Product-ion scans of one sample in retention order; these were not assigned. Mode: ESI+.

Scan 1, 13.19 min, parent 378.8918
# peak_mz	Relative intensity
195.121	80
197.023	19
202.872	28
204.079	21
208.877	22
218.865	34
222.857	42
226.895	99
228.893	37
236.879	38
238.893	26
251.012	20
254.891	74
261.891	21
275.892	21
291.886	25
295.944	20
296.848	22
296.935	42
304.920	22
304.941	36
308.890	35
310.003	28
333.048	22
337.970	100
338.963	28
362.226	21
377.201	21

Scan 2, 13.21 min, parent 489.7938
# peak_mz	Relative intensity
194.934	9
198.966	11
215.124	9
216.925	19
218.920	20
218.935	10
225.053	29
226.949	100
236.071	10
237.070	10
275.983	9
284.959	18
287.125	9
288.920	28
309.279	9
311.038	14
311.120	10
327.012	18
327.020	17
352.213	10
355.015	17
386.823	9
390.883	11
413.967	10
430.849	10
439.060	23
444.979	10
472.786	10

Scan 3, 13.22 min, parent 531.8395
# peak_mz	Relative intensity
198.955	22
200.949	31
216.923	19
225.055	40
226.950	100
242.926	23
257.851	14
262.947	14
276.795	14
285.827	14
288.913	24
311.038	31
326.906	20
327.028	29
329.218	29
330.906	26
336.801	17
361.019	20
363.031	18
377.021	23
398.000	20
421.866	15
428.802	20
462.869	17
471.803	36
485.833	16
489.812	21
515.416	16

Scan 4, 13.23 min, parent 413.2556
# peak_mz	Relative intensity
209.942	28
214.130	33
220.933	27
225.051	84
226.948	100
228.971	31
230.112	31
243.975	46
248.120	29
268.004	41
268.901	31
269.017	42
275.023	33
285.160	27
300.890	32
300.923	28
306.938	31
319.101	31
345.060	44
345.081	71
354.117	30
354.247	29
386.880	28
387.965	39
411.107	31
411.291	32
411.355	43
411.377	39

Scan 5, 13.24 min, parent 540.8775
# peak_mz	Relative intensity
200.952	73
203.096	9
216.920	10
225.049	30
226.953	79
226.970	16
232.906	11
240.892	13
242.926	11
268.946	10
274.771	7
274.858	9
286.896	9
288.921	8
327.203	61
328.204	9
335.026	10
336.927	100
336.960	12
337.879	8
353.028	11
402.812	8
404.914	19
444.817	8
460.964	10
481.824	9
485.810	8
506.340	7

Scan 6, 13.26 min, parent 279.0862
# peak_mz	Relative intensity
198.992	7
201.044	96
201.110	8
202.038	6
202.959	4
203.024	9
203.088	8
203.806	7
204.001	10
205.021	11
207.099	6
212.039	7
219.010	13
219.056	100
219.077	20
220.060	6
220.087	7
221.113	8
232.988	6
235.195	6
236.036	5
238.150	7
239.061	8
250.177	17
253.982	11
262.186	8

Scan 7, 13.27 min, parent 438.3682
# peak_mz	Relative intensity
194.900	11
195.126	23
203.136	11
212.994	11
226.944	11
232.897	36
232.911	54
236.923	12
239.122	13
239.147	100
239.189	19
240.154	29
244.951	16
266.934	11
286.026	12
300.896	41
301.206	27
302.215	12
304.989	12
324.837	15
325.024	19
326.029	11
359.822	14
371.154	17
374.963	12
381.019	11
412.980	23
421.391	14

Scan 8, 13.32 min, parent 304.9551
# peak_mz	Relative intensity
202.931	13
202.950	15
208.160	6
212.026	18
216.100	13
219.863	10
226.898	19
231.859	17
233.877	13
234.006	12
245.120	100
245.151	14
245.196	13
246.121	33
246.132	15
251.097	8
251.160	16
256.293	6
257.097	8
263.949	7
265.047	14
266.974	15
270.837	6
272.007	14
275.005	13
279.908	7
285.020	14
303.153	17

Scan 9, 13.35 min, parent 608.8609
# peak_mz	Relative intensity
200.951	71
216.914	16
225.053	48
226.952	100
226.975	44
232.904	10
235.192	10
291.249	13
298.908	11
300.987	11
324.947	14
328.953	14
329.246	15
336.922	94
361.027	46
362.029	19
362.918	16
375.752	10
377.006	14
377.026	11
379.032	10
404.911	56
407.016	16
427.890	15
427.915	13
430.877	14
472.888	48
472.902	40

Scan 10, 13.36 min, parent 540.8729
# peak_mz	Relative intensity
200.953	71
207.007	8
225.050	14
226.954	46
238.968	7
247.034	10
265.042	17
268.971	11
288.935	22
294.922	17
297.820	10
311.032	11
311.045	10
327.014	11
327.209	32
336.185	7
336.927	100
336.951	10
342.323	7
360.811	7
361.056	7
379.032	14
404.915	15
405.052	10
406.965	11
447.006	8
465.221	9
538.992	10

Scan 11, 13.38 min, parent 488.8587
# peak_mz	Relative intensity
194.941	18
198.953	14
200.949	11
204.994	10
216.925	96
225.053	33
226.952	100
226.977	15
227.957	13
239.143	10
284.962	25
286.809	10
294.936	11
312.047	11
349.961	11
350.992	17
352.900	26
353.898	10
358.895	10
402.966	11
408.977	11
416.919	10
421.913	10
422.876	18
429.801	11
438.967	10
439.063	10
471.790	16

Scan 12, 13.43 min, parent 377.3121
# peak_mz	Relative intensity
204.075	17
207.108	29
207.873	17
209.136	20
226.891	21
226.958	29
236.015	17
238.914	20
241.191	21
242.927	18
243.935	17
250.898	17
251.046	18
251.087	17
251.177	19
252.175	22
252.876	33
253.189	26
254.898	31
278.919	22
320.974	17
322.950	22
327.180	23
337.977	100
346.886	17
347.095	19
359.109	17
375.247	19

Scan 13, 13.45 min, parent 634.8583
# peak_mz	Relative intensity
198.961	9
200.970	6
225.052	32
226.951	100
228.957	8
242.915	8
242.927	8
268.909	11
272.945	7
281.925	7
294.921	7
294.940	18
338.945	7
361.028	14
362.926	63
363.926	6
378.901	7
412.900	6
430.915	43
430.939	7
457.885	11
490.824	8
497.001	9
498.904	9
498.924	8
502.893	6
566.879	6
632.637	7

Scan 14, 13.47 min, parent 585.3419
# peak_mz	Relative intensity
198.954	13
200.952	39
225.047	23
226.952	100
228.958	17
230.880	15
246.943	21
246.973	12
256.999	12
265.047	13
283.259	16
294.934	15
336.935	15
346.939	15
361.037	19
362.927	34
371.237	12
372.228	16
379.017	14
380.935	12
383.923	14
384.844	12
392.895	13
420.928	14
449.034	15
462.885	12
546.846	14
564.984	13

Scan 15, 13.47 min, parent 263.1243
# peak_mz	Relative intensity
196.890	9
200.966	15
201.021	15
202.044	11
202.981	6
203.067	100
203.101	12
203.813	6
204.057	32
204.072	67
204.089	37
205.079	15
205.982	14
212.095	16
217.086	13
217.273	11
226.764	6
227.126	9
229.954	14
245.043	9
246.046	17
249.784	5
252.034	4
261.143	13
263.121	12

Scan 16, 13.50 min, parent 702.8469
# peak_mz	Relative intensity
200.947	11
213.168	5
216.922	8
218.917	5
225.053	20
226.058	12
226.951	100
226.969	16
227.062	5
267.104	8
288.920	6
292.859	7
294.939	5
295.102	6
348.765	5
353.912	7
362.932	21
420.882	5
430.915	69
445.214	5
498.898	20
518.914	6
558.853	6
566.892	10
566.899	7
571.794	6
632.521	5
634.933	6

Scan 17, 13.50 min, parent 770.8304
# peak_mz	Relative intensity
198.949	5
198.958	4
216.925	6
216.971	4
225.047	9
226.950	100
226.999	4
242.924	12
266.117	4
294.928	5
300.891	5
304.984	4
361.031	4
362.919	13
424.902	3
430.916	17
438.903	4
442.862	5
486.893	3
486.966	4
498.891	14
498.905	14
575.725	4
634.892	8
636.876	5
660.840	4
671.241	4
692.833	3

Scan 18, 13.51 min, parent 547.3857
# peak_mz	Relative intensity
195.016	4
205.955	4
216.924	5
225.054	5
226.053	4
226.950	29
288.922	4
298.353	4
305.137	100
305.168	4
306.140	10
308.802	4
318.798	4
323.149	22
323.173	4
324.149	4
336.808	4
354.810	5
361.014	4
361.020	6
361.035	8
362.924	4
381.796	4
419.356	5
435.272	7
453.947	4
478.926	4
489.807	6

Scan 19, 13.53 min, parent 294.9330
# peak_mz	Relative intensity
203.077	36
203.251	6
207.225	4
210.097	10
210.124	10
212.882	12
213.909	7
219.060	16
221.104	4
221.117	6
225.052	100
225.100	12
226.050	10
226.061	22
226.951	79
226.977	20
227.899	11
231.174	9
233.150	11
236.064	11
238.146	8
244.902	9
252.146	8
253.953	5
264.190	8
266.899	9
267.074	6
293.159	8

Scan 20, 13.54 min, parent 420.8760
# peak_mz	Relative intensity
216.919	66
216.996	14
217.064	13
218.922	40
220.937	13
225.050	28
225.066	20
226.893	14
226.952	100
239.136	15
239.167	14
239.191	13
246.880	14
267.975	15
284.950	15
287.839	13
297.106	14
312.951	17
322.952	24
344.982	29
347.137	13
356.001	14
363.191	27
365.005	17
382.874	13
388.263	13
418.295	21
419.252	31

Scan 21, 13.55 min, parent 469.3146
# peak_mz	Relative intensity
195.122	18
200.950	46
200.960	44
204.988	17
216.919	33
220.936	33
225.053	29
226.950	41
231.062	19
236.875	31
237.968	18
245.119	44
246.117	46
262.921	19
265.942	18
270.948	18
270.973	18
275.912	18
283.175	100
284.175	52
330.906	21
331.925	22
336.958	18
337.218	18
360.864	18
362.883	26
409.191	20
413.264	35

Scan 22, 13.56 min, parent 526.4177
# peak_mz	Relative intensity
198.955	15
200.953	22
214.940	10
221.140	14
225.053	19
226.951	100
226.988	10
239.158	10
244.947	9
250.970	17
271.283	9
272.912	10
275.893	33
288.928	16
314.936	10
320.954	21
322.954	16
327.013	12
327.205	67
346.975	11
358.901	10
388.007	11
392.957	13
436.898	10
446.845	11
478.803	10
498.903	9
523.599	10

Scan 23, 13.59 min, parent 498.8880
# peak_mz	Relative intensity
225.053	34
226.053	5
226.952	100
226.972	11
269.874	3
270.956	4
283.174	5
293.038	8
294.940	7
361.009	3
361.031	6
362.920	8
363.931	4
430.908	5

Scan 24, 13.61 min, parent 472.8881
# peak_mz	Relative intensity
195.879	16
200.952	100
200.994	10
208.876	18
220.937	8
225.056	14
226.952	36
226.983	8
227.054	8
242.147	7
250.893	7
267.084	7
267.207	7
268.936	7
294.919	8
307.907	9
313.978	8
318.011	8
336.802	8
336.923	27
338.923	12
357.991	9
370.079	9
382.853	8
383.290	7
408.086	7
427.345	8
471.335	20

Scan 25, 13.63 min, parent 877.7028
# peak_mz	Relative intensity
216.923	10
226.951	100
226.969	14
226.985	8
242.930	8
263.242	12
362.913	7
430.916	12
575.506	82
576.505	45
576.526	12
576.542	13
577.508	25
578.503	20
597.474	28
597.491	42
598.493	18
599.503	33
600.507	48
601.512	11
621.490	43
622.491	10
623.506	8
873.782	18
874.748	14
874.779	36
875.761	12
875.788	17

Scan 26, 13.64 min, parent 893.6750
# peak_mz	Relative intensity
226.951	100
226.984	10
227.965	8
228.959	7
242.923	16
244.925	6
267.945	4
270.976	8
278.897	5
335.083	5
336.934	5
362.922	6
378.907	6
380.962	5
430.897	7
430.914	11
444.973	5
450.875	5
479.240	6
508.944	5
513.725	5
516.382	5
576.500	7
620.982	5
693.982	5
744.933	5
759.771	7
776.812	4

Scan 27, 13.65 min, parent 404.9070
# peak_mz	Relative intensity
195.120	17
195.130	14
197.141	14
200.953	100
200.971	31
216.946	14
226.949	23
232.902	15
246.947	14
249.917	13
251.078	14
252.910	14
255.133	13
271.952	14
275.899	14
278.885	14
279.158	23
279.179	13
292.912	14
296.845	13
306.255	14
311.037	18
318.915	13
319.245	16
327.208	14
339.036	25
354.982	14
403.262	21

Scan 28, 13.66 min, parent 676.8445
# peak_mz	Relative intensity
200.950	58
204.956	10
225.053	25
226.954	100
227.953	11
230.958	10
336.936	13
337.935	16
348.971	10
352.892	13
356.882	10
361.033	27
388.978	10
404.909	16
430.910	11
462.972	10
470.997	13
472.885	9
474.934	13
504.922	9
538.997	9
540.901	16
565.422	10
606.959	14
630.924	9
661.544	8
663.431	19
663.471	11

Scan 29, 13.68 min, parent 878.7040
# peak_mz	Relative intensity
226.952	40
239.236	5
263.235	8
264.241	8
303.228	9
362.921	5
575.504	77
575.571	5
575.581	6
576.512	41
577.507	17
578.507	5
597.487	100
597.543	8
598.479	24
598.502	27
599.502	61
599.538	6
600.508	27
601.510	11
621.490	52
621.547	5
622.494	26
874.772	6
875.753	7
875.781	13
876.774	6

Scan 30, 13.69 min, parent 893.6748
# peak_mz	Relative intensity
198.958	7
216.919	11
218.922	7
225.069	8
226.951	100
226.971	8
267.865	6
267.923	7
277.963	5
284.963	7
294.935	7
303.227	6
321.893	6
336.930	7
362.928	18
388.961	5
430.918	25
452.829	8
463.864	8
467.840	6
497.005	6
498.900	10
520.912	6
606.979	8
628.879	7
634.885	6
650.734	6
778.135	7

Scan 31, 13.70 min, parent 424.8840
# peak_mz	Relative intensity
203.071	23
218.924	4
220.939	12
225.081	4
226.950	14
238.944	4
239.150	24
243.008	3
245.117	100
245.137	14
246.118	17
288.921	35
289.930	3
290.938	5
309.040	5
316.958	3
317.222	3
356.918	5
423.351	3

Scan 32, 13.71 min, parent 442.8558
# peak_mz	Relative intensity
203.140	24
208.888	24
219.171	32
222.145	29
225.144	23
226.949	100
226.975	36
237.801	23
240.158	25
242.926	27
244.995	25
254.954	27
256.180	24
285.023	23
305.910	39
306.043	25
326.013	30
333.289	25
333.988	23
335.293	23
346.976	37
361.047	26
379.210	23
387.392	24
392.992	25
397.973	27
441.260	26
441.287	34

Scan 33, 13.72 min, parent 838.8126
# peak_mz	Relative intensity
198.953	14
200.950	9
216.924	5
225.047	5
225.051	9
225.057	6
226.951	100
236.198	3
242.919	9
256.975	3
267.935	3
288.920	4
288.939	6
299.094	5
361.028	4
362.926	11
364.096	3
405.061	3
430.908	17
488.918	5
566.885	14
641.892	3
702.863	13
737.806	3
769.784	3
770.857	4
792.808	5
835.938	4

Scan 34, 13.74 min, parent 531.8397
# peak_mz	Relative intensity
199.130	12
200.954	26
216.919	14
217.929	16
225.051	100
226.950	88
234.196	14
256.987	12
265.040	21
270.982	13
312.795	15
313.038	17
327.014	19
329.213	45
336.802	14
361.023	23
362.922	22
362.941	24
381.795	15
406.972	16
417.901	12
426.791	17
444.927	15
462.966	12
471.802	28
489.811	42
503.855	12
503.883	13

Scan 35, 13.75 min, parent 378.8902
# peak_mz	Relative intensity
195.121	100
197.899	23
197.909	22
203.070	22
208.897	41
220.078	23
226.043	26
226.891	81
226.959	72
236.201	22
244.083	26
251.049	22
252.946	27
252.997	35
254.207	23
263.884	27
264.910	24
269.026	23
270.847	26
293.923	34
295.912	46
322.952	46
333.054	26
337.979	75
338.006	26
340.973	23
349.964	23
363.191	25

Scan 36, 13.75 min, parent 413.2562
# peak_mz	Relative intensity
200.953	24
204.025	22
208.897	21
214.987	24
220.933	38
220.974	29
226.947	36
226.961	33
226.977	29
276.894	36
282.154	21
285.025	22
301.133	27
301.147	33
305.047	35
306.960	23
314.882	23
316.054	23
321.987	22
331.126	21
345.056	75
345.101	24
345.935	22
352.172	23
362.270	22
365.207	24
387.992	44
413.262	100

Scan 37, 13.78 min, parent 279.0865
# peak_mz	Relative intensity
196.927	7
197.249	7
199.163	7
199.995	4
201.055	62
201.129	4
202.047	18
204.997	6
205.115	7
207.929	4
209.105	11
210.975	9
217.098	8
219.035	4
219.058	100
220.094	6
220.142	5
221.044	4
224.882	10
224.894	9
234.048	7
234.072	5
247.041	6
264.095	4
277.129	7

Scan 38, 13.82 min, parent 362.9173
# peak_mz	Relative intensity
197.019	9
199.167	10
207.986	11
217.931	7
220.935	9
225.050	95
225.089	9
226.054	41
226.952	100
226.988	9
227.043	7
234.130	7
248.924	7
252.915	7
254.893	7
259.242	8
264.967	8
274.099	7
289.142	9
294.928	7
301.215	10
302.223	9
307.913	7
311.239	9
313.140	10
317.100	7
326.881	10
347.311	9

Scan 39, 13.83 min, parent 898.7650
# peak_mz	Relative intensity
226.950	45
226.972	3
242.934	4
245.226	6
246.233	4
263.236	15
264.240	7
265.250	8
266.251	6
266.256	7
283.263	4
337.263	3
338.275	4
339.297	3
361.027	3
362.928	8
378.957	3
488.873	3
525.484	4
599.504	42
599.543	5
600.510	18
601.520	100
602.528	27
602.551	13
603.528	11
721.000	4
881.779	5

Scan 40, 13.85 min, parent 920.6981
# peak_mz	Relative intensity
198.952	7
216.926	12
225.045	13
226.920	9
226.953	100
226.985	7
227.954	8
229.149	7
243.942	8
256.965	8
293.859	6
328.866	7
336.930	10
362.928	7
362.960	7
397.869	7
398.832	17
423.008	8
430.913	11
526.869	7
546.919	9
566.894	8
610.877	9
635.887	8
750.845	7
822.230	7
841.845	9
916.813	7

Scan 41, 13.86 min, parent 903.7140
# peak_mz	Relative intensity
226.952	100
242.925	8
264.247	9
266.254	9
303.233	13
362.926	21
410.875	13
430.913	35
437.190	12
486.900	9
599.500	14
600.502	20
600.510	17
601.503	12
601.530	26
602.523	50
602.550	18
603.530	23
621.485	15
621.517	13
622.492	9
623.509	36
624.501	18
625.503	7
899.797	15
900.797	16
901.739	8
901.766	7

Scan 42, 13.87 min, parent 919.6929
# peak_mz	Relative intensity
200.958	8
216.918	13
216.924	9
226.953	100
243.935	11
255.911	7
306.915	12
315.042	7
352.920	7
375.927	7
377.020	7
397.219	7
424.883	7
430.903	17
472.901	8
485.917	7
490.858	16
498.879	10
498.891	14
506.744	9
583.676	7
584.864	7
612.951	7
686.888	12
827.355	7
846.899	15
889.381	7
893.824	7

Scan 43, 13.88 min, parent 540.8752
# peak_mz	Relative intensity
200.951	65
200.967	13
216.919	13
220.935	13
225.054	26
226.049	14
226.952	64
242.932	12
265.047	11
267.100	14
268.939	10
272.947	12
288.928	10
311.038	11
327.201	37
330.841	20
334.934	11
335.027	24
336.927	100
379.025	19
381.796	17
387.991	12
403.078	11
404.908	24
404.966	11
481.882	10
513.822	14
523.426	12

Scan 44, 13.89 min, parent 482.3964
# peak_mz	Relative intensity
198.956	21
200.957	13
209.080	14
218.919	14
220.931	14
222.905	13
226.952	95
242.975	13
251.905	14
274.941	13
276.910	13
283.180	100
283.201	31
288.912	29
300.822	14
301.136	13
301.173	15
316.942	14
336.002	13
344.982	17
345.084	14
362.034	13
366.943	14
380.016	16
388.988	13
415.941	14
427.010	14
451.838	17

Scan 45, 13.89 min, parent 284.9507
# peak_mz	Relative intensity
197.021	61
198.992	28
200.084	61
201.125	41
203.149	50
209.113	59
213.135	39
216.919	72
217.190	63
218.946	54
223.125	59
225.057	100
225.068	48
233.147	50
233.196	43
234.229	61
243.065	50
244.969	72
245.163	59
246.894	61
250.212	39
251.194	52
252.163	61
252.954	30
258.068	59
265.251	59
283.152	54
283.261	80

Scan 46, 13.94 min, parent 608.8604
# peak_mz	Relative intensity
200.949	68
225.055	36
226.952	77
227.197	15
227.962	10
232.907	13
284.997	13
309.277	11
311.040	26
312.891	10
336.927	100
352.906	13
356.939	14
362.924	14
400.429	12
404.910	51
405.018	10
405.969	11
407.023	12
408.876	10
408.917	16
414.923	11
430.911	16
472.900	13
472.954	12
492.000	10
533.808	12
589.605	14

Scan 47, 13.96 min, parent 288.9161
# peak_mz	Relative intensity
202.105	13
202.216	9
207.207	10
210.935	17
213.088	21
218.926	17
219.035	10
220.932	100
225.031	7
227.027	23
231.037	19
231.058	18
233.234	23
236.982	9
239.129	13
241.079	29
243.082	23
250.050	18
252.110	11
254.925	6
271.263	22
273.140	20
286.195	26
287.242	23

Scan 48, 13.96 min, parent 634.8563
# peak_mz	Relative intensity
198.957	5
200.954	10
216.915	5
216.927	6
225.053	16
226.048	8
226.953	100
227.966	5
234.922	4
242.933	4
260.955	4
293.042	11
294.928	7
300.898	6
306.914	4
342.994	7
346.979	4
352.060	4
361.025	23
362.029	8
362.928	51
363.922	5
429.048	5
430.915	45
457.897	5
497.912	4
564.994	5
570.806	5

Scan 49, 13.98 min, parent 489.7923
# peak_mz	Relative intensity
198.957	27
216.925	67
220.951	17
225.051	49
226.954	100
226.976	42
228.163	18
243.952	17
282.983	26
284.952	21
284.992	26
288.922	74
294.040	28
307.027	17
309.133	16
309.155	18
314.811	21
322.974	23
327.044	30
352.900	43
354.898	23
356.928	16
361.035	16
374.902	51
391.343	20
423.005	18
428.219	16
471.788	21

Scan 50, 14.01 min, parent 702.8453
# peak_mz	Relative intensity
200.948	6
218.945	7
225.051	16
225.064	9
225.075	5
226.953	100
226.968	30
226.983	5
227.956	8
236.976	7
294.933	12
353.028	7
361.032	15
362.924	40
363.923	6
368.996	6
379.914	5
422.912	7
430.096	5
430.915	77
432.919	6
460.882	6
467.903	5
498.895	17
514.881	6
558.822	5
566.896	19
640.694	6

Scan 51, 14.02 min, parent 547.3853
# peak_mz	Relative intensity
216.925	12
225.047	15
226.950	36
288.919	5
300.896	6
305.140	100
306.142	30
307.146	5
318.792	6
323.151	17
324.152	5
335.290	4
336.797	8
337.164	6
342.935	4
373.769	4
399.833	4
409.025	4
415.270	4
419.355	8
435.050	4
448.904	4
468.393	4
471.802	5
478.940	6
489.797	4
489.922	4
522.072	5
